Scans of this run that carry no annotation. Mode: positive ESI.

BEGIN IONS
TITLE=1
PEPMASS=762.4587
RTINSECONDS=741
706.1509 100
706.4855 94
706.8190 68
707.1553 30
707.4846 10
760.4886 7
707.8232 5
117.0915 4
758.8635 4
409.2786 3
438.2892 3
END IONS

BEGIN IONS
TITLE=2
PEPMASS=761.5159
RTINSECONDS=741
706.4833 100
706.1474 84
706.8173 62
707.1537 29
761.5118 27
758.5208 12
707.4875 10
758.2583 4
309.2773 4
757.8550 4
757.9946 3
759.0173 3
END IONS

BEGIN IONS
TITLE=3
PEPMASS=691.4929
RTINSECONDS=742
117.0926 100
157.1214 98
688.4557 91
233.1754 90
389.2464 74
688.7174 72
108.0875 67
689.4712 61
679.4612 54
621.4163 53
575.5083 49
689.8119 48
175.1349 47
688.2071 45
447.2906 45
688.1392 44
687.9559 43
99.0812 41
END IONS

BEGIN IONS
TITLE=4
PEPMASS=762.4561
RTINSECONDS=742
706.4843 100
706.1492 75
706.8173 63
707.1516 28
707.4886 9
760.4882 6
740.5046 5
707.8207 4
309.2793 4
END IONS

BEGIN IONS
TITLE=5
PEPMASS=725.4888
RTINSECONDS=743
706.4845 100
706.1500 95
706.8181 62
707.1513 30
725.4873 30
707.4879 10
723.4902 7
685.4352 5
722.4956 4
707.8161 4
447.2997 3
723.1713 3
END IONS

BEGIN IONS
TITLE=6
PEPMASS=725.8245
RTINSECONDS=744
706.4841 100
706.1487 90
706.8215 56
725.8318 38
707.1543 26
707.4870 9
724.1663 6
685.4349 5
723.4991 4
707.8156 4
438.2903 4
END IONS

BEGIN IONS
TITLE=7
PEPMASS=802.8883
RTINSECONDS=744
802.8875 100
706.4865 13
706.8182 12
706.1534 11
801.2115 10
800.8861 8
799.0310 7
467.3125 6
800.5460 6
799.6455 6
801.0695 6
799.5028 6
496.3261 6
117.0933 5
795.5456 5
496.8343 5
554.3737 5
467.8103 4
END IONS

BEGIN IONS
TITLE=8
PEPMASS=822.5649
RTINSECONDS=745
822.5656 100
820.3000 15
820.5533 15
706.8190 11
706.4912 10
820.2206 10
706.1437 9
820.8851 7
175.1335 5
820.8050 5
802.8809 5
820.0533 4
438.7950 4
496.3339 4
819.5629 4
707.1467 4
496.8268 4
186.1253 4
END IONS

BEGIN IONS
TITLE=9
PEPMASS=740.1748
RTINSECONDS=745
740.1733 100
433.2317 24
737.5089 14
738.5097 11
447.2975 9
706.4868 9
117.0925 8
736.5236 7
496.3263 7
118.0862 7
706.1501 7
434.2419 6
215.1449 6
409.2700 6
157.1213 6
175.1309 5
737.8389 5
132.1017 5
END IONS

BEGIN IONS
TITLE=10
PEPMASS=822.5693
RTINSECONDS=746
822.5704 100
820.5546 18
820.2960 12
820.8896 11
706.4839 10
706.8185 9
820.2192 9
820.0468 7
802.9006 5
706.1511 5
467.3107 5
496.3371 5
351.2281 4
679.4671 4
389.2517 4
186.1269 4
820.7925 4
117.0900 4
END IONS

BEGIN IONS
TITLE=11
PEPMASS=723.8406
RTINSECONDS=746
706.1491 100
706.4821 86
706.8162 34
707.1488 13
685.4342 9
721.4890 9
723.8313 9
467.3086 8
601.5192 7
720.9812 7
623.5018 6
621.4255 6
380.2546 6
720.8311 6
233.1768 6
554.3693 6
438.2955 6
602.5233 5
END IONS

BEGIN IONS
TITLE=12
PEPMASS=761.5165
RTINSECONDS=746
706.4855 100
706.1484 73
706.8154 69
761.5123 37
707.1489 29
758.5189 21
758.2546 18
758.1824 15
758.8583 14
707.4891 12
758.0044 12
759.5345 8
757.7562 7
740.5105 7
757.8508 7
309.2809 6
740.1665 6
758.7621 5
END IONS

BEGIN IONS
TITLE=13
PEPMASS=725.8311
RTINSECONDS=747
725.8303 100
706.4842 63
706.1486 51
706.8176 29
707.1503 12
438.2905 7
467.3127 4
389.2503 4
679.4664 3
724.1693 3
438.7889 3
685.4403 3
707.4857 3
447.2930 3
409.2701 3
621.4227 3
723.1633 3
175.1326 3
END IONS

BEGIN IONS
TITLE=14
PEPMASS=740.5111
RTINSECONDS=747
740.5065 100
433.2346 13
738.5043 10
738.1758 9
737.4983 8
186.1246 6
738.8339 6
438.2878 6
467.8152 4
157.1217 4
533.3412 4
447.2936 4
725.4935 4
737.0261 3
706.8068 3
706.1511 3
728.7281 3
679.4424 3
END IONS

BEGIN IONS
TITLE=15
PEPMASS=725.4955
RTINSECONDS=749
725.4960 100
706.4858 22
706.1511 16
706.8150 11
438.2892 4
707.1511 4
409.2625 4
496.3319 3
525.3525 3
679.4571 3
563.3799 3
467.3127 3
447.2955 3
621.4215 2
723.4963 2
505.3367 2
496.8281 2
583.3951 2
END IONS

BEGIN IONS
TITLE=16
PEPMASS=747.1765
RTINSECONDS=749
747.1763 100
725.8313 99
725.4961 77
726.1661 70
744.5383 65
745.0380 44
706.4850 38
745.5380 30
706.1443 30
726.4979 21
743.5032 20
706.8134 19
744.4772 17
117.0908 12
728.7412 11
744.1597 10
309.2802 10
467.3113 9
END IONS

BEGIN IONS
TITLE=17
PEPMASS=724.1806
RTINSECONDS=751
706.1516 100
706.4803 88
706.8187 50
467.3100 49
438.2882 45
496.3307 45
467.8175 42
409.2697 42
679.4667 42
447.2909 40
505.3356 34
621.4175 32
389.2580 32
380.2465 30
563.3790 30
525.3508 30
438.7878 26
496.8317 24
END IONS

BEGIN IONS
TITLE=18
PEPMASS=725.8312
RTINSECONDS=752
725.8317 100
706.4858 4
409.2674 4
467.3091 3
706.1520 3
447.2935 3
438.2897 3
496.3319 2
525.3520 2
621.4215 2
679.4608 2
380.2464 2
554.3741 2
467.8091 2
706.8176 2
389.2499 2
409.7714 2
563.3768 1
END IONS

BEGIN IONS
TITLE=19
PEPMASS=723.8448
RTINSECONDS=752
409.2671 100
467.3113 97
496.3294 95
438.2881 88
679.4566 69
525.3494 62
438.7894 61
621.4199 60
706.4841 47
447.2971 47
563.3786 45
380.2422 44
554.3732 41
389.2538 41
351.2256 40
505.3312 40
409.7715 39
117.0914 37
END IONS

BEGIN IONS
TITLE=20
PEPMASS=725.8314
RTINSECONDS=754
725.8317 100
438.2891 4
467.3097 3
409.2673 3
496.3311 3
447.2932 3
380.2483 2
679.4606 2
525.3519 2
389.2516 2
438.7932 2
525.8539 2
554.3730 2
505.3333 2
467.8116 2
496.8331 2
563.3755 1
621.4213 1
END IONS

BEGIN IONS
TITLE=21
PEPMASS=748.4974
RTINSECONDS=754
725.8334 100
725.4963 84
726.1654 68
726.4999 38
746.8421 30
746.7431 21
746.9933 20
726.8369 17
746.4960 9
745.0330 9
748.4994 8
389.2532 5
728.9959 5
745.5412 5
725.6316 5
669.4012 4
744.8377 4
728.5012 4
END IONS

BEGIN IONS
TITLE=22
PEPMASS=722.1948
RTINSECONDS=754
467.3115 100
409.2672 83
438.2875 78
380.2468 64
447.2931 63
525.3525 61
496.3313 61
389.2523 48
438.7912 47
409.7701 45
679.4626 44
621.4194 43
351.2257 42
505.3361 41
496.8335 39
554.3724 39
554.8726 38
563.3788 37
END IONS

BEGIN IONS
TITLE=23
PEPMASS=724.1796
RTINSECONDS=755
496.3302 100
438.2872 100
467.3108 99
409.2674 90
447.2937 83
679.4611 73
380.2471 71
525.3539 68
389.2512 67
505.3342 61
621.4195 60
496.8339 59
563.3790 56
525.8542 49
438.7904 46
554.8732 43
409.7671 39
583.3919 38
END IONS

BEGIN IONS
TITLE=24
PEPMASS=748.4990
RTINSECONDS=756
725.8309 100
725.4969 85
726.1665 65
726.5013 45
746.8436 30
746.7510 16
726.8318 12
746.4956 11
746.9969 10
745.5345 5
745.0440 4
728.7350 4
728.4902 3
744.8264 3
706.1478 3
746.2681 3
END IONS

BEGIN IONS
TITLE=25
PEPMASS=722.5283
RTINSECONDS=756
467.3102 100
496.3321 83
438.2885 80
409.2686 72
467.8114 55
447.2939 54
389.2524 53
679.4595 51
525.3520 50
380.2469 49
505.3360 47
554.3735 47
438.7927 45
621.4217 41
409.7694 39
380.7492 38
496.8361 38
554.8748 35
END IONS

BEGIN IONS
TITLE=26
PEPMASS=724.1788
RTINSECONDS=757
438.2874 100
467.3094 94
496.3303 91
409.2678 91
447.2940 85
525.3499 75
621.4171 66
389.2534 65
679.4598 61
351.2271 61
505.3351 56
563.3769 55
380.2471 55
117.0912 49
467.8108 48
525.8508 47
554.3752 46
409.7704 45
END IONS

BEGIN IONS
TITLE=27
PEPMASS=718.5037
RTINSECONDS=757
467.3077 100
496.3324 80
438.2880 73
409.2665 71
447.2948 71
389.2512 59
525.3514 59
380.2488 54
679.4614 51
496.8347 46
554.3715 45
438.7864 42
467.8104 42
505.3396 35
117.0922 35
563.3743 34
409.7725 34
621.4173 30
END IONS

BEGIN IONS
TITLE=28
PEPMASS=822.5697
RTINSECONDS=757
822.5669 100
820.5464 7
726.1610 5
820.3011 4
496.3316 4
725.4969 4
525.3511 3
820.7933 3
409.2701 3
820.0478 3
438.2848 3
380.2458 3
409.7714 3
447.2945 3
820.8913 3
467.8135 3
796.5433 3
725.8308 3
END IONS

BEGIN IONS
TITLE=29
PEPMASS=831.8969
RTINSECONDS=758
831.8992 100
725.4971 11
725.8320 8
726.1669 6
829.5672 6
438.2886 5
830.2341 4
533.3364 4
475.2863 3
417.2438 3
175.1335 3
829.9055 3
621.4171 3
380.2451 3
186.1265 3
795.5470 3
828.2124 3
452.2816 3
END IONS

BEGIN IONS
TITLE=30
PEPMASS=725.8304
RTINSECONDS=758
725.8307 100
438.2870 3
467.3082 3
496.3301 2
409.2679 2
447.2945 2
525.3524 2
679.4598 2
380.2455 2
505.3360 2
621.4199 2
389.2516 1
554.3716 1
438.7912 1
496.8322 1
525.8510 1
467.8096 1
563.3784 1
END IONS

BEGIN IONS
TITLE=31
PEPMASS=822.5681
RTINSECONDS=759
822.5657 100
820.5541 6
438.2899 4
820.2961 4
496.3315 4
467.3102 4
725.4980 4
409.2726 3
525.3534 3
186.1239 3
820.8941 3
725.8365 3
117.0922 3
583.8938 2
820.7970 2
726.1699 2
447.2953 2
554.3546 2
END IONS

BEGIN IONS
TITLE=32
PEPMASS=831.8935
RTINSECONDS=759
831.8987 100
725.4948 8
725.8311 6
830.2211 6
829.8929 4
726.1678 4
829.5667 3
621.4271 3
828.5667 3
258.1616 3
200.1195 3
496.3299 3
828.0393 3
828.2212 3
417.2424 2
787.0200 2
481.3071 2
409.2699 2
END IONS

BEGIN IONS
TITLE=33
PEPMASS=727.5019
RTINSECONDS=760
725.8307 100
725.4962 82
END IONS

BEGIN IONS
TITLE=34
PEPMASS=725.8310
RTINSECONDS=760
725.8308 100
467.3116 3
438.2870 3
409.2687 3
496.3291 2
525.3508 2
380.2478 2
447.2928 2
621.4186 2
679.4618 2
467.8109 2
389.2521 2
505.3358 1
554.3730 1
438.7919 1
563.3793 1
409.7697 1
525.8533 1
END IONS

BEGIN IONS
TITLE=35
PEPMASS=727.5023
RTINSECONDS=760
725.8307 100
725.4961 79
END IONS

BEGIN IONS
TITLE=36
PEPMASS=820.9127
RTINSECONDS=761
725.8328 100
725.4918 63
467.3077 60
186.1242 50
817.5529 48
409.2686 45
554.3780 44
525.8557 44
525.3546 42
438.2858 42
496.3334 40
726.1683 39
612.4099 38
795.5560 37
117.0920 36
447.2945 35
583.3903 35
505.3358 34
END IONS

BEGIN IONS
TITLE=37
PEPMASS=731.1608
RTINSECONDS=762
728.9935 100
728.7399 99
728.4909 86
727.5009 62
729.2451 58
727.1714 35
729.4948 35
727.8323 31
728.1569 27
731.1559 26
309.2842 8
726.4941 8
726.8417 7
447.2875 7
728.6545 7
563.3752 6
157.1233 6
313.2014 6
END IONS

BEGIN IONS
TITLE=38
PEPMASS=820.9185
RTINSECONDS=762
725.8304 100
726.1638 69
525.3525 68
467.3105 59
496.3305 59
409.2664 57
438.2881 57
583.3908 52
725.4999 49
817.5599 49
447.2986 44
389.2513 40
186.1252 36
796.5395 35
554.3740 33
467.8178 33
380.2440 32
438.7921 31
END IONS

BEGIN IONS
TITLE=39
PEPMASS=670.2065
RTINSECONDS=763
670.2039 100
667.4057 26
667.4448 25
667.7915 20
667.1943 15
668.4641 11
668.1861 10
380.2390 10
END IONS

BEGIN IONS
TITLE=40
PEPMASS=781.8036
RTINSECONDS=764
725.8328 100
725.4984 76
726.1660 65
726.4993 33
726.8334 11
779.5206 6
779.7648 5
727.1656 4
762.2614 3
END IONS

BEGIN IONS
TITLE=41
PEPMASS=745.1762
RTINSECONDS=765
725.4958 100
725.8323 99
726.1677 62
745.1798 29
726.4981 25
726.8374 12
742.5020 6
743.1716 5
743.2566 4
743.4517 4
742.9955 4
742.7490 4
727.1769 3
743.5045 3
END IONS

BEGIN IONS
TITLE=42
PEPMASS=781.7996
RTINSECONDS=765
725.8314 100
725.4974 82
726.1643 77
726.4988 38
726.8335 14
778.5173 7
727.1721 6
779.7706 6
779.5316 5
780.0336 5
759.5285 4
761.7716 4
778.8620 4
778.1899 4
759.8597 3
765.2580 3
END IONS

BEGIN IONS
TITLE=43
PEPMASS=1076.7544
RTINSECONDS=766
1076.7515 100
679.4711 5
737.5080 4
644.5009 4
795.5470 3
233.1716 3
563.3726 3
911.6266 3
END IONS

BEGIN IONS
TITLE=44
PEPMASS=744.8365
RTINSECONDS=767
725.8323 100
725.4948 81
726.1649 64
744.8404 43
726.5026 36
726.8309 9
743.0102 6
742.7448 5
447.2976 5
728.7364 5
743.2523 5
728.4800 5
742.4993 4
741.8422 4
725.5863 3
743.1696 3
438.2940 3
742.8354 3
END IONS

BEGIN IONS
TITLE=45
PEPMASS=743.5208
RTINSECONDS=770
725.8306 100
725.4948 87
726.1663 49
740.0033 30
740.2491 26
739.7480 24
740.4921 23
726.4999 16
741.4952 10
673.5788 10
728.7340 9
438.7923 8
467.3071 8
380.2464 8
554.3612 7
409.2709 7
525.8583 6
724.7293 6
END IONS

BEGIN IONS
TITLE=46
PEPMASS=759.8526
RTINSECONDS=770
759.8531 100
758.1856 32
757.5188 24
757.7573 16
758.0187 16
757.1996 15
757.8483 15
756.8496 11
756.4781 11
496.3258 10
758.2622 10
739.9879 9
725.8264 8
756.9905 8
739.4970 8
505.3292 7
728.7376 6
86.0964 5
END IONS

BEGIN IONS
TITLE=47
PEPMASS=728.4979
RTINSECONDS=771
725.8311 100
725.4961 86
726.1659 70
726.5001 34
726.8344 13
END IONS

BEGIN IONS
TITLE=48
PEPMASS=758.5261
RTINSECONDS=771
756.5082 100
756.8491 78
755.4667 75
756.9954 51
739.5027 51
679.4704 46
754.5070 41
755.0038 37
725.8229 36
467.3119 35
754.7524 32
717.4659 31
756.1799 30
755.2526 29
740.2251 28
740.0117 28
505.3312 27
717.7321 25
END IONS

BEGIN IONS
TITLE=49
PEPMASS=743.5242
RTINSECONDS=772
725.4962 100
725.8306 88
739.9967 71
726.1681 39
740.2504 36
739.7419 34
380.2471 25
467.3043 23
438.2874 21
496.3316 20
554.3717 19
447.2939 19
726.4962 19
679.4631 17
740.5010 15
525.3502 15
673.5679 15
728.7386 14
END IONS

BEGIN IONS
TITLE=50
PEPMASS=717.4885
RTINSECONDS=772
717.4873 100
438.2874 32
496.3332 31
467.3096 29
409.2677 29
438.7884 26
380.2507 25
525.3535 24
714.2239 19
554.3737 17
389.2542 16
447.2899 16
157.1053 15
467.8128 13
496.8296 12
117.0910 12
313.1984 12
679.4564 11
END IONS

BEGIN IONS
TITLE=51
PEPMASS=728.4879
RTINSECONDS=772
725.8314 100
725.4962 80
726.1649 69
726.4997 31
726.8342 13
END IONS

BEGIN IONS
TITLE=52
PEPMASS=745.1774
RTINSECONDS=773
745.1782 100
725.8274 10
725.4950 8
726.1652 6
467.3074 5
409.2704 5
496.3286 4
380.2499 3
438.2904 3
467.8088 3
743.4949 3
726.4925 3
742.7466 3
737.5003 2
409.7696 2
679.4586 2
525.3528 2
554.3737 2
END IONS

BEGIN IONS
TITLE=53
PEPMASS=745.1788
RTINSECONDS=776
745.1792 100
438.2906 4
467.3108 3
409.2693 3
525.3531 3
496.3317 3
447.2920 3
380.2464 2
725.8300 2
505.3362 2
554.3702 2
679.4612 2
737.5058 2
725.4969 2
389.2537 2
496.8321 2
621.4178 2
438.7935 2
END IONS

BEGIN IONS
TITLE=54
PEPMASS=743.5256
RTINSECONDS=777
438.2874 100
679.4589 86
496.3312 84
447.2953 73
467.3097 73
438.7896 72
525.3497 69
409.2676 66
496.8313 64
737.5043 61
621.4230 61
380.2469 60
739.9938 60
505.3374 58
380.7457 51
740.2474 50
389.2545 50
525.8527 49
END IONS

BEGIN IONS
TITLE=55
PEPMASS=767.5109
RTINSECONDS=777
745.1796 100
744.8453 83
745.5146 59
765.5186 43
765.2632 40
745.8489 36
765.7619 25
765.0162 19
746.1758 16
763.8481 12
764.5101 11
764.1738 10
725.5042 8
746.5167 6
457.2323 6
337.2732 5
744.7795 5
764.2484 5
END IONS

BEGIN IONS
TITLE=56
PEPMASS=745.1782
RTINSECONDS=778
745.1780 100
467.3089 4
438.2895 4
525.3512 3
409.2670 3
496.3285 3
380.2466 2
467.8136 2
679.4615 2
496.8313 2
554.3680 2
737.5021 2
438.7908 2
621.4246 2
389.2516 2
743.5065 2
505.3356 2
447.2950 2
END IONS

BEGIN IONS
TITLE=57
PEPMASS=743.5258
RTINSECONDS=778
467.3115 100
409.2663 96
496.3301 80
438.2875 75
737.5057 73
679.4596 67
525.3517 65
438.7914 50
505.3333 48
380.2459 47
621.4229 46
447.2921 45
389.2545 42
496.8283 42
554.3731 41
583.3898 40
680.4683 39
738.5061 38
END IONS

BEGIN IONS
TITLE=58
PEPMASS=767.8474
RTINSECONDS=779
745.1785 100
744.8409 94
745.5136 69
745.8488 34
765.5156 34
765.2669 25
766.1841 19
765.7667 17
765.0081 15
746.1821 13
766.0250 10
764.5131 10
766.2678 5
457.2315 5
764.8533 5
746.5118 5
728.9715 4
725.8309 4
END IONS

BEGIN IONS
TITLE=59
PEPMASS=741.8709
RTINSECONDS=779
467.3076 100
438.2873 98
409.2684 84
496.3299 74
525.3499 70
447.2955 67
467.8109 66
505.3369 62
554.3735 58
380.2479 53
737.5070 51
438.7911 50
496.8312 49
525.8523 47
679.4625 45
583.3929 43
621.4191 40
409.7697 40
END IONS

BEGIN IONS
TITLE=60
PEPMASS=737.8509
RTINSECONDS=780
467.3112 100
438.2896 98
525.3514 74
409.2669 69
496.3323 65
554.3737 48
389.2514 48
433.2360 45
447.2954 45
563.3784 42
438.7904 38
679.4611 38
505.3340 38
583.3942 36
496.8325 36
175.1331 35
467.8101 35
380.2484 33
END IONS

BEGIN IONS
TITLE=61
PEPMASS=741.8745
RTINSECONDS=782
438.2886 100
467.3085 96
409.2673 95
525.3514 75
496.3304 74
380.2481 63
447.2947 59
679.4635 57
737.5033 54
554.3724 48
505.3379 47
389.2512 47
621.4176 44
525.8510 43
438.7905 43
409.7703 42
583.3962 41
496.8323 40
END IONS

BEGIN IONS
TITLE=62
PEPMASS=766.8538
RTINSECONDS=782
745.1798 100
744.8439 70
745.5113 68
745.8455 36
765.2647 23
766.8589 18
764.1765 14
763.8446 9
746.1784 9
763.5138 9
765.0039 7
764.5151 6
746.5136 6
457.2307 5
764.8447 4
117.0915 4
763.7055 3
END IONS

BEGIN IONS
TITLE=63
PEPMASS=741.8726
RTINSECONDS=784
467.3088 100
409.2695 96
438.2893 70
496.3298 70
525.3510 62
737.5028 55
447.2933 49
438.7889 46
433.2342 46
496.8315 45
554.3702 45
467.8113 43
380.2469 41
525.8547 41
621.4183 39
563.3762 39
679.4590 39
505.3320 36
END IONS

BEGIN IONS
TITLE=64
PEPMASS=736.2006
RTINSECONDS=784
433.2327 100
438.2893 84
409.2655 62
467.3116 62
496.3265 51
554.3720 46
525.3510 42
389.2506 39
380.2469 39
467.8115 34
505.3329 33
447.2954 33
117.0909 31
438.7900 31
496.8334 30
583.3873 28
409.7672 26
525.8556 25
END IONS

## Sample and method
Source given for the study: food metagenome
Mass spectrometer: maXis
Extract: ethanol-water
Material: food
Method: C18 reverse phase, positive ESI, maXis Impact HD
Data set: GFOP - Food - Plate1-26;28
Accession: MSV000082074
